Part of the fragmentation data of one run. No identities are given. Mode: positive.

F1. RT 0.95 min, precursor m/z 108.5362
87.006 87
96.013 68
97.030 39
106.035 100

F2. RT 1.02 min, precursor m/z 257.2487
84.958 47
107.092 61
111.077 43
111.119 55
135.119 51
141.090 54
163.072 44
164.927 83
165.004 61
186.961 61
189.917 53
195.125 51
197.012 65
199.032 57
223.130 45
234.979 61
239.145 100
240.159 57

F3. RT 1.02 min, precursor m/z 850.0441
210.915 43
288.003 50
302.923 45
320.924 46
344.942 58
347.866 60
368.972 45
413.829 43
484.960 44
504.684 43
607.817 64
621.019 53
636.509 55
675.982 62
753.858 47
807.994 93
808.969 87
850.047 100

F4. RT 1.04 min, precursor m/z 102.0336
79.018 68
79.083 3
80.032 17
83.082 13
84.956 5
86.064 10
88.024 100
88.075 2
91.029 24
97.029 37
102.034 18

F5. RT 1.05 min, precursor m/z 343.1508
105.034 45
106.039 39
131.075 36
163.076 100
163.974 37
187.108 31
221.956 53
228.908 37
229.067 41
245.879 34
270.971 36
279.012 26
283.018 33
299.190 29
325.183 29
326.012 34
331.205 31
332.212 48

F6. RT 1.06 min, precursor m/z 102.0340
79.018 39
79.099 5
80.018 17
84.962 31
85.027 11
88.024 100
88.111 5
89.024 12
90.914 4
91.025 15
97.031 49
97.112 2
97.937 5
100.036 14
102.032 13

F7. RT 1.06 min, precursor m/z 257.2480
89.058 34
133.088 41
163.076 39
168.021 38
169.892 33
171.987 38
185.028 27
198.130 38
199.170 28
214.918 30
218.921 30
234.933 28
239.149 33
239.191 61
240.159 41
251.041 30
251.305 29
257.251 100

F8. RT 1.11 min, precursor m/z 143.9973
84.088 64
84.893 52
84.960 100
98.063 35
103.051 62
104.008 47
113.034 54
116.004 46
117.981 45
120.028 11
122.978 36
125.985 35
126.951 22
127.041 42
140.986 38
143.997 55

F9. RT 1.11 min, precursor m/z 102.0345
79.018 100
83.975 7
84.964 10
87.026 10
88.024 94
89.037 10
91.027 12
97.028 28
100.036 26

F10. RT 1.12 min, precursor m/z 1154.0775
221.027 11
232.932 10
233.078 100
233.116 17
234.081 14
254.090 14
309.068 12
572.419 14
597.426 16
664.472 10
691.473 10
736.863 9
839.801 10
922.008 11
959.694 15
994.382 14
1026.977 13
1092.270 9

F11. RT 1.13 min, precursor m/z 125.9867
82.006 43
84.960 100
85.967 35
88.010 39
88.113 20
88.953 34
102.966 4
104.983 28
109.064 34
111.996 41
125.983 35

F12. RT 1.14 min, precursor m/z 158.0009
97.963 9
106.994 42
112.030 67
114.919 5
116.980 100
128.951 52
139.048 9
143.984 65
158.001 57

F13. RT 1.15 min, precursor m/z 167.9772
81.881 34
84.959 80
98.959 43
105.965 31
121.976 43
128.020 31
135.042 38
137.925 36
139.985 34
143.991 36
144.007 33
144.971 35
147.025 39
149.967 64
151.098 38
156.070 53
157.055 35
167.976 100

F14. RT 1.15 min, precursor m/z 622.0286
242.870 24
287.956 22
289.933 23
292.988 29
299.001 22
337.082 30
408.090 28
416.482 41
433.967 27
446.822 22
451.026 28
459.830 25
478.971 29
521.581 36
544.034 24
558.031 28
566.162 23
622.028 100

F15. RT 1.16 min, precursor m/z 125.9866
82.024 48
84.959 100
102.970 50
117.036 59
124.029 60
125.990 47

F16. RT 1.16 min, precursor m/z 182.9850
95.085 14
96.973 11
97.967 61
105.032 11
113.964 20
135.114 14
136.960 12
140.953 15
141.958 100
142.960 33
143.995 13
144.050 15
152.060 18
159.968 78
162.113 11
163.961 19
164.015 15
182.989 12

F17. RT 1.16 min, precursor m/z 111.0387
77.998 75
79.017 75
87.006 81
88.021 76
90.011 60
91.031 100
97.030 24
99.012 81
100.030 31
109.039 70

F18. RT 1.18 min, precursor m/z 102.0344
79.017 49
84.956 16
84.972 4
84.977 12
88.024 100
91.024 15
96.864 7
97.005 5
97.029 40
97.069 4
97.980 2
100.032 8

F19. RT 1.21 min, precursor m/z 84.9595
84.044 38
84.960 100

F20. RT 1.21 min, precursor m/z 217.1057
81.069 19
100.990 9
105.035 15
126.030 18
147.990 11
154.991 10
158.083 12
171.992 13
176.974 15
177.983 15
183.102 14
191.009 16
193.001 8
193.894 12
195.050 16
199.097 12
215.020 12
217.105 100

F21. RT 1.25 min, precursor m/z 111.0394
79.016 96
79.035 17
87.002 43
88.004 56
88.023 100
97.026 52
99.016 49
99.078 25
109.020 55

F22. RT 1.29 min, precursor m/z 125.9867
84.959 100
88.023 27
93.020 22
99.005 37
99.080 28
102.022 34
102.974 27
106.989 27
108.045 20
115.049 43
116.965 22

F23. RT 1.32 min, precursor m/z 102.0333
79.017 82
84.957 10
88.024 100
88.088 3
91.025 12
91.071 4
91.925 2
97.028 23
98.043 3
100.030 10

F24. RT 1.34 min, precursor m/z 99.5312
79.016 50
80.992 32
87.006 54
88.023 100
97.032 52
97.990 35
98.004 25

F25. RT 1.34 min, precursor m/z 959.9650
233.108 28
277.927 25
396.858 29
410.833 27
440.999 32
451.490 38
506.740 28
514.774 40
531.036 41
570.930 31
618.821 25
620.741 29
673.951 33
808.608 27
816.088 30
826.000 31
846.635 58
959.960 100

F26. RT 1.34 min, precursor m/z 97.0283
94.657 100

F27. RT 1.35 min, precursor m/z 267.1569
117.051 24
150.970 8
163.031 25
171.008 28
184.965 43
185.017 20
186.122 35
209.048 39
209.120 20
209.157 19
211.085 46
237.068 35
237.138 34
244.006 29
249.148 35
251.046 21
258.942 34
267.157 100

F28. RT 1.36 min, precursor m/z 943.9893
346.780 16
366.935 15
370.195 13
431.940 17
452.809 13
491.126 13
623.310 12
631.587 13
747.082 15
760.581 10
779.543 11
834.284 16
837.422 13
845.155 11
847.324 18
909.696 10
940.944 18
943.986 100

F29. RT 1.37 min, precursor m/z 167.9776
84.962 59
88.968 47
98.951 46
105.974 58
124.087 55
125.880 56
125.990 44
126.104 45
126.952 59
127.003 48
127.043 46
128.021 52
136.957 52
139.980 45
143.997 44
149.951 49
149.980 45
167.978 100

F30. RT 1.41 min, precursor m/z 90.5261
78.890 15
79.017 100
80.888 17
87.004 22
88.003 33
88.022 81
89.007 25

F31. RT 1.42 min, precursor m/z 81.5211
79.016 84
79.517 100

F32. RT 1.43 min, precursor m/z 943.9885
300.102 18
410.793 17
419.889 13
467.037 15
475.401 25
565.953 10
601.578 16
658.959 15
702.232 20
731.605 15
755.873 13
808.574 18
826.704 15
839.086 12
881.247 15
888.972 10
922.007 10
943.987 100

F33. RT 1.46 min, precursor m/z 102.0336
78.996 11
79.018 100
80.016 20
80.035 14
84.961 8
87.986 11
88.024 83
88.055 5
88.941 3
89.016 15
90.036 15
91.027 14
91.071 2
97.028 56
98.903 6

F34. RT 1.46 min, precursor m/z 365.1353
105.032 18
206.023 26
250.899 21
273.977 17
280.075 18
304.204 17
306.149 18
306.911 35
317.060 16
321.109 15
321.212 20
340.250 20
341.010 28
357.250 16
359.237 16
362.981 16
363.231 16
365.132 100

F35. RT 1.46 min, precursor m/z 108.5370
87.006 77
96.008 100
99.056 44

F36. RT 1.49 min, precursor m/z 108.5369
87.004 52
89.503 28
96.543 42
97.029 56
97.512 34
98.512 100
98.528 52
99.529 43
104.227 20
106.496 47

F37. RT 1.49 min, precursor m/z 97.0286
96.069 100

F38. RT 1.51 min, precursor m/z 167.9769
84.960 22
85.102 20
106.037 23
116.966 24
121.975 29
124.111 30
125.963 26
125.987 24
126.978 23
140.984 22
143.996 26
144.959 27
146.004 23
149.964 34
151.103 32
152.988 23
153.980 21
167.977 100

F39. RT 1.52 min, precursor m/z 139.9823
81.031 11
82.025 10
82.043 21
96.012 14
97.063 11
97.994 16
98.957 16
116.964 20
120.980 12
121.970 20
122.973 9
126.959 14
137.988 10
139.983 100

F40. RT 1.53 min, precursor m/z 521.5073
261.920 33
274.912 37
299.988 30
316.066 25
367.000 23
367.114 39
373.115 45
395.477 40
413.275 39
415.116 28
423.184 34
433.942 49
448.816 43
449.958 25
481.001 61
498.490 55
507.495 100
519.662 31

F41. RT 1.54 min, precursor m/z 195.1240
84.025 62
89.058 50
109.039 44
112.994 68
119.004 50
133.106 38
136.070 68
139.982 66
144.966 39
151.039 44
152.961 43
153.973 42
154.944 51
155.033 45
167.975 60
172.956 40
179.001 37
195.125 100

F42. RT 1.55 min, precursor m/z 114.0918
113.961 26
114.091 100

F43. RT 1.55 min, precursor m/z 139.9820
80.942 48
82.025 25
84.971 27
98.895 14
98.953 20
105.075 21
109.026 31
116.969 16
117.991 4
118.032 22
121.975 27
126.962 27
128.099 28
134.009 22
139.984 100

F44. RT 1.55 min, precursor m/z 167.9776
79.939 31
84.959 56
98.955 31
102.978 36
105.978 31
125.983 28
126.949 45
127.954 35
136.969 28
139.985 30
143.996 64
144.961 33
149.968 100
151.095 34
152.990 35
158.013 34
158.088 29
167.978 80

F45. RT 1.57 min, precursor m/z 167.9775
84.963 57
98.954 37
102.972 32
105.032 65
105.974 31
110.009 44
112.985 27
115.965 47
116.969 68
125.023 35
125.985 99
140.996 29
143.998 42
144.985 39
146.029 96
150.968 35
164.040 51
167.978 100

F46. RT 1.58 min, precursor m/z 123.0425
78.996 40
79.017 47
79.028 44
82.025 53
87.084 37
88.023 100
88.114 24
91.026 87
92.087 13
94.932 12
97.029 57
100.035 43
102.033 51
104.010 34
108.030 31
109.041 50
111.041 72
123.039 25

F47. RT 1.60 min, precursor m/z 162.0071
84.958 36
97.988 49
107.076 26
137.988 52
138.984 42
139.986 48
140.026 46
142.058 53
143.976 42
144.003 56
144.065 35
147.085 51
153.956 34
162.009 100

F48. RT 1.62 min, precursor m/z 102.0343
79.018 43
84.960 11
87.934 11
87.976 12
88.004 15
88.023 100
89.018 11
90.015 3
97.030 12
97.077 5
99.893 5
100.034 13

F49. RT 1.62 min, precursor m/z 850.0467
245.016 22
256.962 18
335.988 25
397.777 22
429.955 24
436.938 24
501.005 27
566.498 24
586.619 19
597.586 21
673.357 22
730.546 21
730.965 19
753.492 30
808.005 100
809.017 21
811.217 28
850.037 28

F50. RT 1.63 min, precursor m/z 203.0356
97.994 28
109.103 14
118.034 22
143.050 34
143.109 35
143.997 37
144.841 11
144.990 25
162.007 100
163.003 22
167.107 27
178.974 25
178.998 24
180.021 33
181.941 27
189.131 25
194.978 15

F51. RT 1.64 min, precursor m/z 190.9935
84.963 23
105.978 22
123.967 21
128.987 24
139.980 20
144.001 34
144.031 24
145.011 20
146.028 21
149.965 26
151.961 22
166.976 22
167.978 100
168.976 20
169.056 24
169.972 36
169.993 25
188.126 25

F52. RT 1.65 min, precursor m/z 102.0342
79.018 68
79.056 4
84.959 10
87.971 10
88.024 100
89.026 13
97.029 42
97.099 14
100.030 15

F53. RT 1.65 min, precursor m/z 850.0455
340.947 23
403.951 28
431.954 23
592.910 27
617.911 28
619.825 29
647.940 23
655.997 24
675.990 54
728.789 23
731.857 27
732.051 32
787.429 36
807.783 27
807.993 100
809.027 35
811.992 24
850.040 71

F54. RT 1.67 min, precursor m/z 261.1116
98.130 15
116.002 16
141.133 11
143.997 16
172.097 15
190.987 15
195.978 12
203.041 15
206.129 13
220.017 12
220.052 12
226.888 12
227.133 17
231.064 13
236.040 19
240.228 19
243.872 11
261.114 100

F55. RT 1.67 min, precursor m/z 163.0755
80.944 39
98.951 30
105.032 100
115.027 50
125.990 38
126.039 22
130.043 35
134.009 17
138.982 23
139.982 35
141.979 28
143.995 20
145.002 43
152.116 32
155.993 32
163.073 53

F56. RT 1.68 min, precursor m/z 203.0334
83.084 52
97.030 37
97.974 31
105.036 32
132.085 35
140.048 41
142.981 40
143.995 76
144.096 39
144.997 34
160.963 37
160.988 37
162.010 100
166.953 34
180.015 40
182.091 40
186.958 34
194.969 48

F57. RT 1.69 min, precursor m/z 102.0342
78.901 10
79.017 58
79.062 3
79.085 2
79.113 3
82.022 8
84.961 8
88.024 100
88.051 4
91.025 7
94.018 11
97.028 22
97.108 3

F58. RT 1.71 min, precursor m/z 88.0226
85.200 48
86.003 100

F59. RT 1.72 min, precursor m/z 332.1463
125.974 26
149.059 100
150.068 36
167.112 28
181.124 23
197.043 15
200.879 18
211.045 15
217.060 28
227.202 24
241.077 21
271.029 31
274.902 21
297.274 30
314.202 17
315.119 26
325.911 29
329.947 20

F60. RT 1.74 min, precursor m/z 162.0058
95.048 56
97.994 70
100.992 85
125.094 88
125.982 86
126.039 96
126.965 64
126.980 48
137.981 75
138.044 100
139.057 81
139.985 67
143.036 69
144.002 55
150.027 77
151.054 88
160.070 90
162.008 69

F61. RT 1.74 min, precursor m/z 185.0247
97.994 65
100.998 67
121.069 50
125.987 48
126.967 46
135.919 37
142.971 36
143.998 31
145.153 39
153.064 45
161.009 46
162.006 82
163.020 100
163.946 34
166.987 78
167.977 51
171.974 39
180.022 32

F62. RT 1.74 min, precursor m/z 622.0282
126.001 27
160.961 27
212.086 23
242.929 22
274.922 23
281.148 26
306.212 21
329.828 23
331.205 21
415.955 21
424.477 25
455.992 23
512.251 30
540.003 26
559.149 28
573.984 26
596.153 26
622.031 100

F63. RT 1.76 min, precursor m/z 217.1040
109.103 21
113.966 15
125.983 18
158.083 28
173.100 15
174.119 14
174.946 23
174.992 15
176.842 13
176.935 16
179.003 14
186.100 16
186.926 12
192.956 19
194.945 17
199.100 14
204.986 16
217.103 100

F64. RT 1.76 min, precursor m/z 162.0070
84.961 62
98.967 61
99.046 73
102.976 64
105.032 100
107.041 22
125.986 55
139.981 85
142.979 28
144.990 32
152.025 44
153.052 71
154.991 44

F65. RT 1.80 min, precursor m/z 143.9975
78.996 28
80.946 33
84.958 23
85.891 31
98.977 42
103.006 42
112.034 20
121.010 32
122.018 15
124.923 26
125.041 31
125.984 38
140.001 21
141.979 39
143.996 100

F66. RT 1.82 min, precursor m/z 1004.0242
136.072 45
454.033 35
486.967 37
498.601 34
520.727 33
553.049 31
623.871 30
671.017 35
691.515 36
706.812 38
758.138 32
904.248 41
921.904 29
921.983 39
943.983 100
944.990 44
945.162 31
950.054 29

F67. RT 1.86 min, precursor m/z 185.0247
84.962 88
86.057 42
95.089 57
99.946 32
101.952 81
105.031 45
127.095 46
141.085 35
142.957 45
143.999 97
144.966 61
145.107 43
151.031 50
156.077 71
161.966 45
162.011 100
162.916 43
180.023 30

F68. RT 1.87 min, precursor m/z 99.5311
79.019 60
87.005 42
88.024 49
97.030 100
98.022 38

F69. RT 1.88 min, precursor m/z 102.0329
79.017 80
79.079 10
84.965 12
88.023 100
90.951 4
91.014 18
91.027 5
91.114 4
97.030 24
100.034 22

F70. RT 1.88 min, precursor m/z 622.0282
233.080 38
254.927 27
290.010 25
291.984 31
315.833 25
317.878 22
339.213 23
363.785 21
413.995 21
426.926 25
432.523 24
457.981 22
475.730 25
476.004 29
532.883 26
534.390 25
604.077 36
622.030 100

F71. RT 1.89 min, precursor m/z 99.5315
79.017 100
80.938 22
82.018 24
87.002 36
88.025 73
90.946 21
96.010 30
97.010 18
97.027 48

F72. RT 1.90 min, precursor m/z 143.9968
84.960 72
85.033 36
85.961 31
88.911 51
102.971 37
104.010 46
119.958 19
121.970 22
122.019 27
122.973 40
125.986 71
127.079 47
131.962 52
133.053 63
137.097 37
138.987 14
143.993 100

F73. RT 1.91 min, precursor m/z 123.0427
79.018 96
79.055 68
82.011 68
82.024 100
88.021 31
97.034 87
100.032 69
102.034 82
104.010 78
111.024 74

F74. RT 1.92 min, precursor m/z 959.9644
337.104 22
357.923 25
412.871 37
451.503 32
488.117 30
501.135 19
565.159 19
577.950 27
608.857 31
734.086 19
737.997 28
762.798 21
797.835 24
804.081 28
808.106 26
895.826 29
907.947 26
959.977 100

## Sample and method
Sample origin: Homo sapiens
Acquired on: maXis (Bruker Daltonics maXis series)
Preparation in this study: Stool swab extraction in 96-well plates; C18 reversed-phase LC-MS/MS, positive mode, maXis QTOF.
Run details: material: human stool
Study: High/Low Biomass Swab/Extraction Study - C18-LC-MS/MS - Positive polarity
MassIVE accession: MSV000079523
